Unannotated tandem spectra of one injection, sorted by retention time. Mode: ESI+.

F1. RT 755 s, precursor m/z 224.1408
77.0375:187 79.0598:104 91.0537:999 93.0712:826
116.9717:104 119.0421:104 121.0629:304 122.0672:169
135.0446:97 149.0226:104 150.0259:176 163.0509:128
165.0563:892 166.0751:114 177.9550:152 195.9442:114
196.0921:100 197.9874:97

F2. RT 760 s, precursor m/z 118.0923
71.9376:33 86.0987:147 90.9490:71 92.9468:104
96.0075:213 105.0361:136 118.0943:999

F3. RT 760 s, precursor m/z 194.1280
79.0639:58 91.0549:95 103.0524:91 103.9579:47
105.0701:142 107.0494:259 107.0617:152 111.9263:51
123.9623:97 133.0644:329 133.0772:57 135.0443:999
136.0439:144 142.9323:55 148.9591:69 148.9740:68
151.9367:95 188.9240:55

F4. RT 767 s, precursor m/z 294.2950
86.0645:326 134.9734:391 149.0245:326 157.0514:348
163.1448:369 167.9466:348 204.0251:337 214.9182:326
220.8723:652 227.0254:337 231.9393:348 236.0019:337
247.9687:999 252.0869:391 261.9275:369 267.0461:337
276.2804:348 279.2271:391

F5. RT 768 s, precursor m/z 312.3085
93.0740:140 95.0863:248 117.0694:95 147.1176:128
161.1283:190 181.1005:148 185.0954:133 186.1065:163
197.1304:103 209.0745:138 229.0875:170 251.1763:143
264.2724:135 276.2630:148 283.8439:123 294.2782:999
294.3032:248 295.2818:215

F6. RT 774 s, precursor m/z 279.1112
84.9552:247 91.0556:163 104.9718:159 135.9534:187
149.0232:751 153.9475:210 154.0748:168 171.0406:219
173.0617:159 176.9832:849 177.9820:275 194.9940:252
196.0019:196 198.9881:173 219.0567:999 219.0696:322
269.9206:173 279.1130:555

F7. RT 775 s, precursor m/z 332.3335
84.9590:236 133.9766:337 201.9357:213 210.9260:426
228.8768:213 250.9467:201 251.9455:313 266.2812:313
277.1615:201 284.2921:597 284.9787:201 286.8816:508
286.8981:284 286.9081:290 288.8788:307 296.3018:999
314.3046:710 314.3339:248

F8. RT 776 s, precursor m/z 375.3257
91.0555:799 97.0980:618 190.1253:563 193.1004:654
225.8828:763 232.1282:599 240.9615:581 248.9903:854
249.1721:981 250.1753:636 251.1761:981 269.8854:672
305.2220:618 310.0124:636 310.8415:872 332.8330:836
355.8713:999 358.1658:618

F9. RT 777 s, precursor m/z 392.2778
107.0824:272 140.0698:288 149.0233:605 149.0402:272
184.0678:250 203.0511:250 223.1522:348 259.2450:363
276.2653:795 277.2742:295 311.8392:257 312.9118:386
346.8849:295 347.8953:363 349.8048:272 352.8314:386
375.3039:999 376.3049:325

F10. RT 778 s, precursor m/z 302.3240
80.0539:66 113.0646:99 137.1331:100 181.1077:66
208.8817:88 220.9100:95 236.8740:91 243.9001:86
254.2833:341 255.2899:139 256.9384:90 266.2839:175
274.1674:66 279.8900:104 283.2807:86 284.2953:999
284.3156:68 300.3208:110

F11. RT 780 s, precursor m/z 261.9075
84.9582:999 84.9830:314 120.9841:305 132.0443:342
152.9671:342 154.9616:324 159.9704:555 178.9940:379
179.0188:500 185.9840:500 194.9427:324 237.9413:314
238.8778:416 239.9432:342 249.9086:370 255.9050:333
256.8874:444 257.8882:389

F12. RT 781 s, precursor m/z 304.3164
91.0522:999 113.0595:219 115.9673:115 121.9642:194
137.0229:108 147.0650:111 212.2369:952 213.2343:251
226.9978:115 236.8780:230 236.9105:183 238.9131:176
241.8895:187 243.9004:115 255.2858:115 284.2930:449
285.2966:122 298.9402:111

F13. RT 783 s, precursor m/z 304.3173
91.0531:999 125.1103:246 211.0225:317 212.2362:491
238.9317:270 239.9432:325 240.9093:270 245.9320:270
252.9042:301 256.8971:507 258.8866:349 261.9618:325
263.0334:404 265.8891:285 269.0285:357 278.1920:270
281.9028:365 282.9006:285

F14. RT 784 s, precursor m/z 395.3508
81.0706:543 93.9694:402 115.9601:695 133.0975:999
134.9974:435 167.0828:380 197.9357:402 211.1600:413
212.9234:608 224.8808:369 275.9065:369 322.6746:445
328.1839:391 332.2886:695 332.8147:380 332.9252:424
347.8863:402 351.9029:424

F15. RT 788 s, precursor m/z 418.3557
84.9584:585 133.9714:713 218.0829:528 222.9109:485
264.2143:671 269.8552:485 279.1273:485 292.7946:571
339.8275:613 346.0911:556 350.8306:500 351.8463:500
352.8549:571 354.8563:827 366.8769:528 386.0850:699
399.0815:999 416.7376:528

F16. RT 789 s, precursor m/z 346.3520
121.1018:41 209.8827:39 236.8809:51 280.2945:46
281.3030:32 292.2975:36 293.2811:30 298.3087:180
310.3095:662 310.3533:72 311.3066:76 311.3220:37
312.3051:48 328.3206:999 328.3525:75 328.3685:45
329.3340:96 329.3483:67

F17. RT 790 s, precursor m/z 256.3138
91.0526:234 95.0894:183 115.9631:791 161.1311:247
174.9853:187 204.9788:217 208.8815:302 210.9236:187
225.9312:166 228.8374:170 233.8968:867 233.9393:319
248.9140:242 249.8485:179 251.9100:999 252.8945:200
252.9063:174 253.9058:200

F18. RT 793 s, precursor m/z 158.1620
72.0506:43 80.8805:37 105.0722:91 106.1340:73
116.9744:487 118.9653:152 125.9439:116 132.9783:128
135.9712:128 148.9612:999 149.1310:61 149.1721:55
149.9841:244 150.9536:158

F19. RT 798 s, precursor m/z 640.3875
140.0680:216 170.0775:251 188.0910:999 206.0990:281
230.0953:311 337.2737:622 338.2629:221 338.2673:386
338.2726:271 368.8185:251 390.7008:196 455.8268:246
503.7708:251 556.2935:241 557.3101:417 565.7141:231
604.3250:647 622.3377:296

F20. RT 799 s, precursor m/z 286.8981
212.0129:435 228.8993:657 233.8972:694 234.9017:398
238.8810:999 240.8689:509 240.8808:712 246.9017:462
252.9067:546 252.9174:416 256.8898:684 258.8925:462
261.8899:703 262.8965:592 263.8852:500 263.8964:462
279.8977:509 285.2876:611

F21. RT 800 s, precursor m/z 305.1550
107.0120:73 109.0269:76 113.0588:127 165.0185:182
193.0127:999 193.0531:60 193.0622:88 194.0176:79
211.0194:151 212.0218:57 221.0794:44 237.8912:66
245.8806:60 255.8719:49 258.8842:57 258.8952:50
261.9310:65 305.1578:57

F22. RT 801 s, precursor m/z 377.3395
129.0686:452 131.0681:262 142.0751:674 157.1021:999
171.0797:341 184.0740:278 234.1618:262 239.2395:269
253.1962:523 271.8682:278 277.9164:278 279.0163:341
282.0029:357 340.1860:285 343.9402:269 371.1041:373
373.1073:317 375.2303:373

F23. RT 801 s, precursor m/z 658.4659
98.0598:148 118.0820:135 121.0380:143 174.9994:253
184.0707:194 184.0934:557 193.0153:148 202.0999:999
246.0886:970 253.0479:139 292.8470:143 302.1222:152
305.1397:240 449.0281:139 596.4197:181 615.9745:148
634.9481:198 656.6058:202

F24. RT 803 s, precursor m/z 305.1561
81.0344:51 109.0278:83 137.0234:59 165.0188:153
193.0128:999 193.0458:30 194.0143:105 194.0349:20
211.0242:113 211.0547:27 253.0700:27

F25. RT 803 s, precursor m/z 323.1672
81.0328:64 109.0275:157 137.0218:140 138.0283:21
165.0180:246 165.0315:45 166.0222:45 193.0133:999
194.0167:81 211.0232:156 212.0263:27 305.1376:692
305.1727:50 306.1379:136

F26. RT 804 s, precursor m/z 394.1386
107.0586:443 155.0150:430 178.0777:493 184.0729:936
193.0047:392 228.8745:518 247.1771:405 278.8793:619
298.9346:607 320.8376:405 346.8649:455 347.8927:999
351.1317:417 351.8348:594 362.9067:405 373.0966:405
377.3161:518 391.8212:430

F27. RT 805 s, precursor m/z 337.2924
91.0498:155 139.8851:145 193.0091:286 197.1246:160
203.8852:150 217.8569:150 219.8801:276 221.8917:267
236.8824:398 238.9933:155 239.9029:150 281.0771:150
288.8763:577 290.8780:257 299.9443:160 305.1407:999
323.9491:184 333.8600:160

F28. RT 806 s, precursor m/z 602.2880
118.0845:150 184.0719:184 208.9314:291 262.9388:192
266.9973:119 268.0048:999 281.9844:130 283.9955:294
286.0145:164 287.0211:108 322.0168:470 323.0185:232
337.1961:122 337.2061:119 473.1968:235 492.7900:153
554.6602:110 584.2446:362

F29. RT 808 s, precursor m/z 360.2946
85.0366:790 103.0390:790 106.0505:720 115.9607:813
116.9834:929 133.9776:720 155.9694:743 184.1177:650
197.0773:720 210.9221:650 226.8986:766 254.9020:813
255.9100:720 256.8880:673 283.2087:743 305.2033:790
314.0192:790 353.8362:999

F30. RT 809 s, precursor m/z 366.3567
115.1330:46 118.0803:46 169.9264:43 203.9639:39
207.0868:40 221.8996:57 235.1256:39 240.9046:41
295.2437:41 305.1445:40 307.2617:999 308.2665:185
308.3005:59 309.2724:43 313.0434:43 314.1115:41
334.4001:41 341.8850:43

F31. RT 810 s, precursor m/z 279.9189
90.9578:109 104.0313:103 147.0966:116 149.0209:999
149.0371:157 150.0278:109 171.0332:167 173.0499:138
176.9814:315 201.0461:514 201.0774:109 202.0641:109
211.8970:100 219.0568:665 225.8990:106 229.2452:109
257.8974:103 271.9061:103

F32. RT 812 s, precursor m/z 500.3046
102.0934:259 184.0726:202 184.0844:144 195.0016:216
211.1289:221 227.9745:159 250.1160:226 259.0000:149
273.1166:154 286.8580:149 394.1147:221 405.3630:163
415.8101:154 434.8238:226 439.2227:159 457.2284:999
457.9701:154 485.8176:149

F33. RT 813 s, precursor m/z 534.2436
86.0610:391 190.9092:217 202.9857:416 206.8688:217
215.9203:236 228.9434:316 244.0918:205 246.1145:254
286.9565:199 287.8675:199 419.9000:236 465.1516:292
473.1537:999 473.1688:670 474.1609:614 475.1571:267
488.7575:236 532.1007:310

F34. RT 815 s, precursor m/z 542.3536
86.0928:172 104.1057:380 121.0717:188 121.0970:144
146.9797:260 184.0744:392 187.0937:128 271.9339:132
277.0698:124 342.0266:132 411.7419:224 418.0313:128
438.0186:132 483.2487:999 483.2843:192 484.2263:224
484.2519:236 542.3500:484

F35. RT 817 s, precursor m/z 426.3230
155.0063:72 183.0143:34 237.1015:31 293.2954:36
293.3240:33 295.1175:32 303.8089:43 304.8210:43
310.3092:105 311.3002:40 322.8254:44 328.3216:999
328.8499:44 329.3221:194 329.3384:153 331.9067:34
360.8067:43 379.8333:40

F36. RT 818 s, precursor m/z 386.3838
116.9724:160 125.0949:103 135.1140:195 177.1291:103
179.1432:193 220.8895:128 225.8829:125 277.2207:339
282.2795:478 300.2934:999 301.2910:320 323.9283:122
325.8045:157 336.8344:103 339.0745:100 348.8235:98
351.2444:168 351.2576:277

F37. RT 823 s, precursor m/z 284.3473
116.9706:309 148.9649:388 222.8939:177 228.8855:215
228.8950:281 233.9012:329 235.8950:170 238.8765:451
238.9152:180 249.9063:239 251.9084:964 252.9067:198
253.9031:194 256.8820:711 256.8979:184 261.8937:999
261.9298:177 279.9058:430

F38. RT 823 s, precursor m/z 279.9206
105.0690:144 121.0228:211 128.0623:219 148.9581:206
149.0229:999 150.0316:149 154.0803:264 173.0513:248
201.0384:182 201.0485:264 211.9193:128 219.0523:425
231.9027:173 236.0255:128 247.9551:132 252.0554:128
266.9536:128 274.9386:157

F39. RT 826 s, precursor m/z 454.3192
89.0712:22 93.0782:23 155.0085:52 198.0554:30
216.0630:77 218.0287:23 239.1496:25 270.9288:26
282.2765:180 313.2736:999 314.2764:300 348.8018:31
361.9101:29 393.2278:28 393.2439:46 436.2802:112
452.2373:46 454.3209:33

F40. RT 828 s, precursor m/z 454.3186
81.0665:33 155.0081:58 184.0742:51 216.0632:59
282.2783:140 283.2846:32 313.2712:999 313.3197:80
314.2748:201 315.2806:28 347.8095:29 350.8196:42
390.7783:34 393.2366:77 436.2767:129 436.3112:32
437.3037:32 448.1430:25

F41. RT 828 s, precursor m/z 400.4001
117.9581:207 282.2752:557 283.2851:250 284.0126:155
296.2900:181 296.3038:218 300.2972:999 313.8158:149
313.8321:144 336.8229:198 351.8215:284 351.8351:267
353.8349:207 354.8374:149 356.8345:169 357.1114:155
372.8705:146 400.4050:319

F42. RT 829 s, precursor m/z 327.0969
152.0622:999 168.0565:255 169.0616:234 178.1236:168
226.0716:185 228.0935:206 228.8927:461 230.8930:248
233.9015:269 234.8862:220 235.8929:157 246.9043:223
251.0438:304 251.9100:203 261.8940:887 263.8899:353
279.8987:747 281.9054:251

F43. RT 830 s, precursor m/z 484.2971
85.1044:216 98.9850:382 174.9700:216 211.2135:210
260.0555:210 267.2463:210 275.0681:235 282.9409:242
299.2599:999 299.3129:318 319.0141:229 326.2096:210
379.2210:445 402.8304:286 410.2660:216 435.7392:242
438.8264:248 461.7420:210

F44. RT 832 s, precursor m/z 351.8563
103.0755:475 157.0176:341 174.9883:291 183.0868:300
217.8827:441 218.8948:450 219.8944:316 233.1720:333
240.9046:275 267.9099:308 270.0842:266 286.8811:999
286.9161:508 288.8817:433 291.0710:308 308.9066:375
329.9112:275 335.1533:358

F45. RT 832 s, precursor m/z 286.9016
148.9610:383 150.9624:322 210.8858:336 233.9014:546
238.8771:355 240.8689:443 240.8903:369 251.9084:798
252.9079:397 253.8991:598 256.8887:495 261.8936:602
263.8863:331 279.9003:308 281.8994:411 284.3311:999
285.3246:439 285.3369:719

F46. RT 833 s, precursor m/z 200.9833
84.9604:192 93.9442:200 101.9604:422 105.9780:178
114.9570:400 115.9788:215 117.9764:451 119.0856:192
132.9766:733 133.9739:999 134.9557:207 148.9946:192
149.9810:229 150.9902:296 151.9823:178 163.1468:229
178.9696:200 194.9919:229

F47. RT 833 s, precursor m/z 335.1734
167.8859:174 169.8802:338 171.0197:169 192.9143:251
204.8898:198 217.8851:236 228.8782:405 246.9654:164
252.9394:232 270.9089:198 286.8826:657 287.8793:236
288.8776:999 288.9030:391 290.8765:459 291.8915:251
309.9005:261 315.2683:169

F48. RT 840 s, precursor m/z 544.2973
120.9679:156 194.9935:208 195.0053:141 199.1307:137
207.9947:458 211.1690:104 256.8629:180 286.0212:116
337.2560:119 337.2714:144 367.1359:107 372.7783:144
439.2399:199 453.3920:128 457.2300:999 458.2341:110
477.5107:150 526.2515:116

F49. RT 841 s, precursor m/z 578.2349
167.0374:80 178.1229:57 185.0448:55 185.0485:76
197.0492:48 246.9475:72 293.9763:59 296.9637:48
307.9988:75 334.0115:49 473.1597:999 473.2009:79
473.2310:64 474.1655:350 475.1572:427 475.1854:58
476.1562:132 477.1540:82

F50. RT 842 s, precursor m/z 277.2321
121.0287:333 129.0634:327 135.9695:234 149.0149:292
149.0266:999 149.0385:304 158.0988:251 171.0364:245
173.0487:520 186.9045:263 201.0458:339 219.0607:946
230.8878:275 235.8914:228 251.9100:491 252.8998:269
270.9148:339 277.2284:350

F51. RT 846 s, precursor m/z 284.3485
115.9627:253 116.9713:240 148.9613:371 228.8963:357
233.8986:868 235.8814:170 235.8925:215 238.8801:366
244.8868:215 246.9030:434 251.9129:999 253.8912:170
253.9072:273 256.8847:430 256.9160:203 261.8947:678
261.9147:172 279.9043:881

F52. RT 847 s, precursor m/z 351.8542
85.0987:174 102.9683:250 103.0724:405 121.1029:226
133.0886:358 167.8796:184 177.1152:467 195.1238:999
219.8975:170 230.8728:160 268.8764:198 283.8429:165
286.8780:608 288.8773:386 290.8741:250 304.8970:217
308.8983:283 335.2754:292

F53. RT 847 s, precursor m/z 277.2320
91.0544:317 95.0473:407 109.0998:279 115.9640:303
141.0660:298 149.0232:999 154.0770:417 173.0575:241
183.0329:270 209.8994:355 219.0542:398 219.0779:251
228.8952:355 233.9007:398 251.9087:455 252.9072:355
269.9149:232 271.9220:237

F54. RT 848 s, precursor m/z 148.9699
81.0693:195 95.0007:71 95.9160:97 106.9003:168
106.9114:239 108.9031:310 116.9751:195 118.9636:265
120.9690:141 122.9690:159 123.9650:999 123.9743:248
146.9815:168 147.0892:239

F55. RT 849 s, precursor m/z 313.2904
91.0532:448 105.0361:436 142.9745:461 157.9640:397
157.9891:436 159.1109:461 171.1098:525 172.9167:423
176.0002:500 177.1760:410 191.1250:410 207.1485:410
210.8819:653 232.8985:705 249.9212:500 251.9144:999
251.9412:410 287.8909:397

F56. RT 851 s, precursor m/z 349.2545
117.9556:354 154.1319:506 162.9396:379 167.8911:417
201.1143:379 203.8874:379 205.0103:379 219.8816:354
221.1182:392 243.8981:392 246.8836:367 257.8876:379
277.9007:455 286.8824:999 290.8856:367 297.8852:443
308.9105:392 313.0380:468

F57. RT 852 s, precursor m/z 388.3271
83.0871:719 90.9768:526 116.9668:596 118.0859:683
119.9542:526 129.0517:578 131.0051:631 145.1093:526
148.9572:999 163.9651:544 206.9371:631 237.8965:561
263.2374:772 289.1285:561 301.8174:544 358.8239:578
364.8165:544 366.1393:614

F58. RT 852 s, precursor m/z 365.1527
179.9786:515 186.9911:500 192.0128:468 199.8702:515
212.1578:484 225.8944:500 232.1772:515 237.1250:468
240.9126:609 246.9053:531 282.8894:546 284.8082:484
320.8322:500 320.9087:796 325.9176:999 330.8099:484
349.1982:531 353.8363:531

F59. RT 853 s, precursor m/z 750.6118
109.1005:151 168.0955:151 178.1182:244 178.1350:151
184.0678:151 224.1263:175 288.8943:156 295.1490:185
340.1606:151 387.3434:156 398.7331:185 464.6578:161
492.9360:151 520.5290:151 674.8754:185 713.8486:161
740.9565:171 750.6172:999

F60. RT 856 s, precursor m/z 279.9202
79.0544:70 90.9476:72 109.0980:145 121.0264:93
129.0693:108 149.0222:999 150.0278:176 152.0843:81
167.0333:68 173.0529:122 201.0415:126 201.0526:112
219.0538:455 223.0984:74 226.0141:72 235.8919:120
255.9039:85 278.0926:72

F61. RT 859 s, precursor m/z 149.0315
75.0252:35 75.9856:35 91.0557:44 93.0694:53
98.0355:41 106.9051:54 109.0717:46 111.0443:189
115.9558:48 116.9725:81 118.9670:53 121.0281:999
121.0378:719 121.1458:53 122.0293:95 123.9605:128
133.0755:56 134.0609:64

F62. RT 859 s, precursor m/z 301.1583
95.0857:323 113.0580:323 117.9573:523 139.9883:295
192.8750:295 204.1105:352 209.9495:295 217.9134:295
237.1133:295 239.8911:314 245.0810:999 250.9194:552
251.9053:647 256.8342:447 262.8898:476 279.8936:609
279.9079:533 279.9121:809

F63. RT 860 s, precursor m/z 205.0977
104.0641:64 116.9801:60 121.0380:62 132.9673:89
133.9741:210 134.9593:66 135.9713:157 148.9890:71
149.0206:999 150.0260:129 151.9827:151 151.9952:146
167.9764:66 171.0137:82 174.0237:71 181.0584:66
197.9904:89 203.0817:69

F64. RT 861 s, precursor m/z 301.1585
116.9602:578 148.9610:596 153.0903:561 178.9941:544
182.9936:544 183.0930:526 190.0303:561 196.9794:596
228.9093:701 235.9115:719 253.9059:526 261.8979:631
261.9276:578 268.9257:526 279.9042:999 285.1597:631
285.1778:544 294.9466:631

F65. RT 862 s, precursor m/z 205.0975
93.9591:105 105.0345:68 116.9701:41 121.0274:283
125.9783:50 127.0182:44 133.9794:48 137.9707:50
149.0218:999 149.1815:46 150.0284:87 150.9529:87
152.0031:50 152.9842:59 153.9799:65 164.9762:46
167.0334:174 203.1537:48

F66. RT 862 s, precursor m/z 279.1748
121.0287:112 149.0234:999 150.0264:106 167.0334:45

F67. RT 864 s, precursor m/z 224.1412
91.0539:927 93.0705:333 95.0473:692 103.0515:313
114.9564:627 116.9714:934 120.0548:509 132.9575:411
155.9722:568 161.9677:490 163.0841:366 165.0570:496
166.0509:327 166.0545:516 166.0582:333 177.9542:999
187.9626:712 200.9711:379

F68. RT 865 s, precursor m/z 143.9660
83.9335:102 84.0331:55 91.9386:136 102.9552:136
116.9715:395 117.8759:51 118.9753:149 121.0431:140
121.9651:999 122.9707:123 127.0165:111 132.0532:55
132.0673:55 134.9859:123 140.9881:102

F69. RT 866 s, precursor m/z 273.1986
118.9687:347 128.0624:236 189.1177:222 190.9219:250
194.9171:236 197.1289:340 198.0198:229 203.1204:305
209.8771:409 209.9917:215 228.8985:368 233.8985:423
242.1584:270 251.9053:999 253.1965:229 255.1688:500
267.9124:229 273.1988:347

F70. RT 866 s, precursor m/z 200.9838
93.0694:132 101.0212:143 113.9714:137 116.9801:153
117.9556:137 120.9690:148 126.9647:132 129.0726:143
130.9438:159 132.9659:491 132.9783:132 133.9739:999
148.9565:259 153.9742:132 156.9594:148 175.9982:148
177.9552:291 185.1328:132

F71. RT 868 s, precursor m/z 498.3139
88.0382:205 98.9821:67 106.0442:63 173.0215:68
199.1517:56 242.0357:56 313.2729:999 313.2951:145
314.2784:56 320.8033:55 393.2375:292 393.2656:65
430.7397:68 431.7649:102 451.7535:79 451.7592:74
455.0657:59 475.1291:100

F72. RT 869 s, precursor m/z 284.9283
92.9484:183 94.9437:170 116.9723:250 148.9625:270
210.8825:188 220.8674:222 220.8833:174 228.8921:314
230.8873:252 233.8999:717 235.8973:355 240.8734:160
251.9075:999 252.9084:170 256.8883:511 258.8846:291
261.8940:367 279.9030:417

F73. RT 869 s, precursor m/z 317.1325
112.9083:391 113.0987:459 133.9302:688 183.0744:446
185.9564:405 210.1026:472 210.9333:419 211.8926:378
213.9364:391 215.1113:405 232.9336:378 233.9230:364
242.8927:391 251.9120:999 258.2713:378 265.9341:405
268.9734:419 270.9125:405

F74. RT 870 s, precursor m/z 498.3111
88.0394:51 98.9839:90 106.0506:33 155.0090:38
168.0052:35 173.0167:26 242.0428:28 260.0521:76
313.2715:999 313.3014:105 314.2752:225 326.2700:42
326.2843:27 327.1999:26 327.2719:36 393.2403:283
394.2516:44 480.2700:61
